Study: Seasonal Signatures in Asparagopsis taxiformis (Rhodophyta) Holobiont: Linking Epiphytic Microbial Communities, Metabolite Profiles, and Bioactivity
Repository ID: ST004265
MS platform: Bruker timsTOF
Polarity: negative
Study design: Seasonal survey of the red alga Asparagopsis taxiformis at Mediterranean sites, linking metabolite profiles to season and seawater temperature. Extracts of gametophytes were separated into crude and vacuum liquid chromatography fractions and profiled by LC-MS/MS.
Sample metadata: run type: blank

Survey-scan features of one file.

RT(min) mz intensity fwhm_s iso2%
0.25 116.9507 1.6e3 11 -
0.31 310.8782 1.3e3 12 -
0.35 344.8782 1.0e3 4 -
0.38 346.8471 1.4e3 8 -
0.51 456.8353 1.4e3 6 -
0.53 417.8579 1.5e3 5 -
0.53 606.7816 1.3e3 5 -
0.55 224.9167 1.5e3 4 -
0.55 452.8136 1.5e3 6 -
0.66 264.9263 1.5e3 11 -
0.84 388.8371 1.4e3 22 -
0.86 244.9066 1.2e3 5 -
0.89 361.8670 1.4e3 22 -
0.91 270.9436 1.3e3 13 -
0.95 204.9711 1.5e3 17 -
1.00 310.8785 1.5e3 12 -
1.00 235.9056 1.3e3 20 -
1.05 308.8839 1.6e3 59 -
1.08 260.8931 1.3e3 10 -
1.13 204.9140 1.6e3 50 -
1.13 142.9967 1.4e3 16 -
1.24 140.9787 1.3e3 26 -
1.26 364.8748 1.5e3 9 -
1.29 344.8780 1.2e3 9 -
1.32 291.8966 1.5e3 14 -
1.48 341.8701 1.4e3 10 -
1.48 246.9306 1.2e3 11 -
1.51 174.9928 1.4e3 24 -
1.53 361.8668 1.3e3 27 -
1.60 364.8748 1.2e3 14 -
1.62 322.8640 1.2e3 10 -
1.70 260.8927 1.2e3 8 -
1.72 341.8704 1.2e3 11 -
1.77 142.9964 1.3e3 7 -
1.84 174.9927 1.6e3 23 -
1.86 270.9431 1.2e3 11 -
1.96 204.9709 1.5e3 36 -
1.98 142.9964 1.4e3 13 -
2.01 494.7982 1.0e3 8 -
2.03 346.8475 1.5e3 59 -
2.03 364.8746 1.4e3 7 -
2.03 361.8668 1.3e3 12 -
2.06 204.9137 1.5e3 16 -
2.06 341.8702 1.3e3 24 -
2.32 142.9966 1.2e3 8 -
2.32 140.9786 1.2e3 6 -
2.42 310.8780 1.4e3 11 -
2.44 116.9508 1.5e3 5 -
2.46 322.8648 1.2e3 9 -
2.47 291.8965 1.5e3 42 -
2.49 364.8747 1.5e3 13 -
2.51 246.9307 1.2e3 8 -
2.54 174.9927 1.5e3 28 -
2.56 260.8931 1.3e3 11 -
2.63 198.9545 1.1e3 11 -
2.65 204.9138 1.5e3 16 -
2.73 344.8790 1.2e3 9 -
2.78 270.9433 1.3e3 27 -
2.78 174.9926 1.2e3 5 -
2.83 361.8673 1.4e3 14 -
2.87 204.9709 1.2e3 23 -
3.02 204.9711 1.2e3 10 -
3.14 142.9964 1.4e3 31 -
3.23 310.8787 1.4e3 6 -
3.31 255.2334 1.1e3 15 -
3.33 174.9929 1.6e3 21 -
3.37 344.8787 1.4e3 13 -
3.38 246.9306 1.3e3 10 -
3.42 270.9434 1.5e3 8 -
3.50 370.8905 1.3e3 41 -
3.54 494.8000 1.3e3 28 -
3.73 322.8640 1.1e3 12 -
3.85 494.7998 1.2e3 7 -
3.90 410.8258 1.3e3 10 -
4.00 255.9021 1.3e3 4 -
4.00 264.9084 1.1e3 15 -
4.02 300.8962 1.2e3 13 -
4.05 370.8901 1.3e3 21 -
4.12 494.8012 1.4e3 12 -
4.16 346.8476 1.4e3 76 -
4.24 255.9019 1.1e3 6 -
4.26 344.8541 1.1e3 10 -
4.28 370.8735 1.3e3 10 -
4.28 422.8369 9.8e2 11 -
4.34 606.7796 1.3e3 10 -
4.38 452.8131 1.4e3 50 -
4.41 300.8976 1.3e3 12 -
4.52 410.8261 1.5e3 66 -
4.53 447.8340 1.4e3 43 -
4.55 467.8320 1.5e3 58 -
4.60 540.8093 1.5e3 15 -
4.62 422.8367 1.1e3 7 -
4.65 142.9964 1.4e3 20 -
4.65 201.0260 1.2e3 11 -
4.67 520.8145 1.5e3 32 -
4.67 556.8041 1.2e3 6 -
4.69 416.9005 1.2e3 12 -
4.70 264.9087 1.3e3 5 -
4.76 458.8295 1.5e3 35 -
4.76 381.8691 1.3e3 19 -
4.84 606.7811 1.5e3 45 -
4.84 300.8973 1.2e3 20 -
4.88 470.8386 1.5e3 29 -
4.89 344.8540 1.2e3 11 -
4.91 520.8136 1.3e3 7 -
4.96 408.8567 1.3e3 18 -
4.96 522.8070 1.2e3 12 -
4.96 540.8114 1.2e3 14 -
5.00 450.8193 1.4e3 76 -
5.01 546.8256 1.3e3 8 -
5.01 184.9684 1.3e3 13 -
5.17 308.8849 1.4e3 8 -
5.20 578.9528 1.3e3 16 -
5.24 456.9248 1.2e3 9 -
5.26 447.0093 1.3e3 14 -
5.26 184.9684 1.3e3 7 -
5.28 343.0629 1.6e3 16 -
5.28 410.8259 1.2e3 11 -
5.30 522.8076 1.1e3 5 -
5.32 416.9005 1.6e3 39 -
5.36 472.9887 1.6e3 21 -
5.62 246.8990 1.2e3 9 -
5.63 392.8592 1.3e3 6 -
5.65 246.9310 1.3e3 39 -
5.67 467.8330 1.6e3 14 -
5.67 718.7620 1.4e3 6 -
5.67 116.9508 1.2e3 7 -
5.70 142.9966 1.4e3 8 -
5.72 370.8741 1.2e3 8 -
5.74 134.9735 1.2e3 5 -
5.79 308.8851 1.3e3 10 -
5.80 118.9521 1.2e3 6 -
5.82 405.8479 1.6e3 39 -
5.82 414.8505 1.5e3 23 -
5.84 161.1008 1.6e3 16 -
5.96 531.8094 1.3e3 6 -
5.98 160.9496 1.5e3 34 -
5.99 142.9964 1.3e3 11 -
6.01 436.8416 1.6e3 50 -
6.01 609.7902 1.6e3 30 -
6.01 482.8720 1.4e3 9 -
6.03 478.8272 1.4e3 26 -
6.03 474.8479 1.1e3 7 -
6.04 467.8335 1.5e3 14 -
6.04 116.9599 1.1e3 5 -
6.06 528.8037 1.5e3 15 -
6.08 286.8915 1.6e3 25 -
6.08 629.7849 1.2e3 7 -
6.08 640.7796 1.0e3 11 -
6.10 414.8503 1.3e3 8 -
6.11 531.8100 1.1e3 7 -
6.15 144.9655 1.6e3 50 -
6.20 474.8478 1.3e3 19 -
6.22 134.9733 1.4e3 29 -
6.25 670.7586 1.1e3 9 -
6.27 368.8840 1.3e3 26 -
6.27 482.8719 1.3e3 51 -
6.30 164.9783 1.5e3 17 -
6.39 629.7855 1.2e3 13 -
6.41 584.7912 1.2e3 12 -
6.44 609.7902 1.5e3 16 -
6.46 116.9604 1.3e3 10 -
6.48 160.9500 1.5e3 17 -
6.52 529.1070 1.3e3 5 -
6.59 381.8714 1.5e3 32 -
6.59 662.7682 1.2e3 13 -
6.60 185.1543 1.5e3 5 -
6.66 503.8253 1.2e3 7 -
6.66 255.2337 1.2e3 15 -
6.75 437.1577 1.5e3 9 -
6.84 160.9498 1.4e3 10 -
6.85 576.8031 1.2e3 7 -
6.85 142.9966 1.0e3 9 -
6.87 335.9001 1.3e3 13 -
6.91 351.1620 1.6e3 6 -
6.91 145.9710 1.1e3 12 -
6.93 457.1253 1.6e3 5 -
7.04 425.8464 1.3e3 11 -
7.06 144.9655 1.3e3 18 -
7.06 564.7933 1.3e3 16 -
7.09 474.8482 1.3e3 24 -
7.11 180.9262 1.5e3 17 -
7.13 359.2628 1.3e3 13 -
7.13 577.1060 1.1e3 7 -
7.15 244.8759 1.2e3 9 -
7.26 368.8846 1.5e3 75 -
7.35 482.8717 1.1e3 11 -
7.40 379.1929 1.4e3 7 -
7.54 236.1057 1.4e3 21 -
7.58 628.7709 1.1e3 4 -
7.70 405.1571 1.1e3 4 -
7.74 469.2857 1.4e3 4 -
7.74 641.1773 1.3e3 14 -
7.75 244.8754 1.3e3 9 -
7.77 251.2019 1.5e3 5 -
7.79 248.8957 1.2e3 18 -
7.89 328.8883 1.4e3 10 -
7.89 248.8956 1.3e3 33 -
7.95 641.1768 1.6e3 34 -
8.04 367.1644 1.4e3 16 -
8.14 144.9651 1.4e3 36 -
8.46 429.2139 1.5e3 27 -
8.52 447.2573 1.5e3 25 -
8.54 527.1992 1.2e3 9 -
8.57 403.2892 1.2e3 12 -
8.73 116.9627 1.2e3 21 -
8.83 370.2840 1.2e3 10 -
8.86 448.2436 1.5e3 13 -
8.93 475.2536 1.5e3 36 -
8.96 488.2574 1.5e3 20 -
8.99 477.2796 1.5e3 27 -
9.13 294.1798 1.2e3 22 -
9.16 677.2838 1.5e3 24 -
9.16 939.6021 1.2e3 20 -
9.22 536.2954 1.5e3 26 -
9.25 666.3041 1.5e3 26 -
9.32 299.0455 1.3e3 26 -
9.34 965.6328 1.5e3 19 -
9.62 236.1059 1.3e3 52 -
9.67 332.2914 1.3e3 19 -
9.69 728.6399 1.3e3 13 -
9.71 471.2727 1.5e3 37 -
9.71 279.2329 1.3e3 8 -
9.71 719.6130 1.2e3 11 -
9.78 221.1552 1.5e3 73 -
9.78 511.2616 1.4e3 45 -
9.82 631.2886 1.2e3 13 -
9.87 421.1497 1.1e3 11 -
9.89 720.3213 1.4e3 13 -
9.91 451.4524 1.4e3 34 -
9.91 487.2688 1.2e3 16 -
9.96 1003.6570 1.3e3 12 -
9.99 665.3179 1.3e3 26 -
10.05 710.2659 1.6e3 7 -
10.05 556.3047 1.5e3 16 -
10.05 701.5265 1.3e3 14 -
10.11 221.1551 1.3e3 15 -
10.17 917.6215 1.3e3 18 -
10.17 702.3061 1.3e3 11 -
10.29 367.2628 1.5e3 61 -
10.39 487.3649 1.2e3 15 -
10.48 925.3868 1.4e3 11 -
10.51 130.9444 1.4e3 30 -
10.54 102.9570 1.3e3 22 -
10.57 586.3624 1.5e3 26 -
10.61 433.2637 1.6e3 66 -
10.61 585.5289 1.4e3 21 -
10.61 841.5389 1.4e3 13 -
10.64 658.5632 1.6e3 9 -
10.64 347.2994 1.4e3 7 -
10.67 667.3127 1.5e3 17 -
10.67 469.2876 1.4e3 16 -
10.67 778.5533 1.3e3 11 -
10.67 636.5948 1.3e3 9 -
10.67 774.6368 1.2e3 21 -
10.70 629.4928 1.6e3 17 -
10.70 645.5150 1.4e3 38 -
10.70 705.7776 1.4e3 9 -
10.70 843.4846 1.4e3 22 -
10.70 704.7713 1.4e3 13 -
10.73 866.5350 1.6e3 39 -
10.73 747.5420 1.6e3 34 -
10.73 706.4804 1.5e3 14 -
10.73 724.6466 1.5e3 28 -
10.73 704.6507 1.4e3 11 -
10.73 978.6457 1.4e3 16 -
10.73 720.2258 1.4e3 11 -
10.73 779.5681 1.3e3 16 -
10.73 725.4994 1.2e3 11 -
10.73 816.5324 1.2e3 15 -
10.73 764.5783 1.2e3 11 -
10.76 731.6283 1.6e3 27 -
10.76 704.9638 1.6e3 11 -
10.76 221.1550 1.5e3 59 -
10.76 531.3734 1.4e3 44 -
10.76 705.9440 1.4e3 11 -
10.85 569.2829 1.5e3 49 -
10.85 659.3795 1.3e3 8 -
10.88 680.4777 1.5e3 19 -
10.88 425.1855 1.3e3 25 -
10.90 196.9107 1.4e3 8 -
10.90 725.4559 1.4e3 36 -
10.90 749.5438 1.3e3 31 -
10.93 294.1799 1.5e3 19 -
10.95 537.3526 1.3e3 22 -
10.97 114.9348 1.4e3 17 -
10.97 700.6077 1.3e3 17 -
10.97 605.4474 1.3e3 23 -
10.97 703.5438 1.3e3 14 -
10.97 562.4415 1.1e3 17 -
11.04 682.6015 1.6e3 16 -
11.07 779.5771 1.6e3 25 -
11.07 867.5437 1.2e3 17 -
11.10 332.2971 1.6e3 8 -
11.10 292.8922 1.3e3 18 -
11.12 502.4191 1.6e3 28 -
11.12 294.1801 1.5e3 10 -
11.14 591.4310 1.4e3 34 -
11.16 816.5508 1.3e3 6 -
11.31 803.5710 1.3e3 8 -
11.37 698.5866 1.2e3 15 -
11.40 326.2711 1.2e3 11 -
11.46 536.2955 1.4e3 6 -
11.46 477.2792 1.2e3 6 -
11.48 305.0038 1.6e3 10 -
11.50 703.2987 1.4e3 8 -
11.54 456.2701 1.2e3 7 -
11.63 290.9038 1.6e3 10 -
11.67 300.8750 1.5e3 7 -
11.69 380.8476 1.4e3 4 -
11.71 527.2075 1.3e3 7 -
11.79 302.8651 1.4e3 9 -
11.81 304.8583 1.5e3 11 -
11.83 368.8368 1.5e3 13 -
11.85 680.6207 1.5e3 9 -
11.85 410.8241 1.5e3 8 -
11.87 408.8293 1.4e3 9 -
11.91 450.8321 1.5e3 21 -
12.02 534.8173 1.5e3 40 -
12.02 702.7502 1.3e3 20 -
12.04 162.8939 1.4e3 9 -
12.11 740.7429 1.6e3 10 -
12.11 608.7932 1.6e3 26 -
12.11 864.7164 1.5e3 14 -
12.11 116.9600 1.5e3 18 -
12.11 714.7557 1.2e3 12 -
12.13 348.3887 1.6e3 17 -
12.13 629.7892 1.5e3 32 -
12.13 760.7518 1.5e3 11 -
12.13 661.7752 1.4e3 9 -
12.13 852.7150 1.4e3 12 -
12.13 785.7370 1.3e3 9 -
12.15 646.7864 1.5e3 29 -
12.15 414.8651 1.4e3 10 -
12.15 584.7951 1.3e3 19 -
12.15 322.8910 1.2e3 17 -
12.17 768.7381 1.4e3 20 -
12.17 633.2967 1.2e3 8 -
12.19 576.8077 1.5e3 28 -
12.19 593.8069 1.4e3 17 -
12.19 648.7699 1.4e3 20 -
12.19 573.8095 1.3e3 18 -
12.19 520.8273 1.2e3 16 -
12.19 735.7551 1.2e3 15 -
12.21 654.7869 1.3e3 15 -
12.22 682.7726 1.5e3 20 -
12.22 743.7436 1.3e3 20 -
12.22 799.7274 1.3e3 8 -
12.24 295.9078 1.6e3 13 -
12.26 555.8087 1.5e3 27 -
12.28 637.7790 1.5e3 21 -
12.28 715.7561 1.3e3 15 -
12.28 597.7984 1.1e3 9 -
12.29 118.9272 1.6e3 22 -
12.29 626.7909 1.5e3 28 -
12.29 184.9681 1.5e3 33 -
12.34 609.7914 1.5e3 19 -
12.34 372.8663 1.4e3 21 -
12.34 164.9787 1.2e3 9 -
12.36 393.8585 1.4e3 17 -
12.38 376.8672 1.6e3 23 -
12.40 478.8320 1.4e3 13 -
12.41 429.8480 1.5e3 9 -
12.43 638.7726 1.4e3 17 -
12.45 446.8398 1.5e3 25 -
12.48 196.9036 1.1e3 7 -
12.60 476.8368 1.5e3 28 -
12.62 500.8168 1.5e3 20 -
12.67 402.8677 1.2e3 9 -
12.69 452.8173 1.5e3 9 -
12.72 304.9019 1.6e3 26 -
12.77 172.9583 1.3e3 12 -
13.01 255.2333 1.3e3 31 -
13.03 158.9443 1.4e3 13 -
13.10 344.8782 1.3e3 11 -
13.13 346.8494 1.2e3 5 -
13.17 260.8929 1.5e3 46 -
13.48 330.8804 1.5e3 36 -
13.49 195.9062 1.5e3 13 -
13.49 372.8635 1.3e3 12 -
13.53 306.8980 1.5e3 40 -
13.54 262.9079 1.3e3 31 -
13.58 450.8394 1.4e3 13 -
13.60 458.8291 1.6e3 39 -
13.60 540.8151 1.3e3 6 -
13.61 425.8458 1.4e3 14 -
13.63 156.9435 1.6e3 40 -
13.72 472.9898 1.5e3 6 -
13.80 562.7995 1.1e3 9 -
13.82 401.8712 1.4e3 23 -
13.82 375.8704 1.2e3 4 -
13.84 246.9430 1.4e3 34 -
13.85 522.8070 1.5e3 27 -
13.91 284.8677 1.2e3 12 -
14.03 178.9035 1.6e3 34 -
14.29 443.1422 1.6e3 32 -
14.30 430.2508 1.2e3 8 -
14.34 367.1644 1.3e3 19 -
14.36 221.0674 1.6e3 43 -
14.36 495.3680 1.3e3 5 -
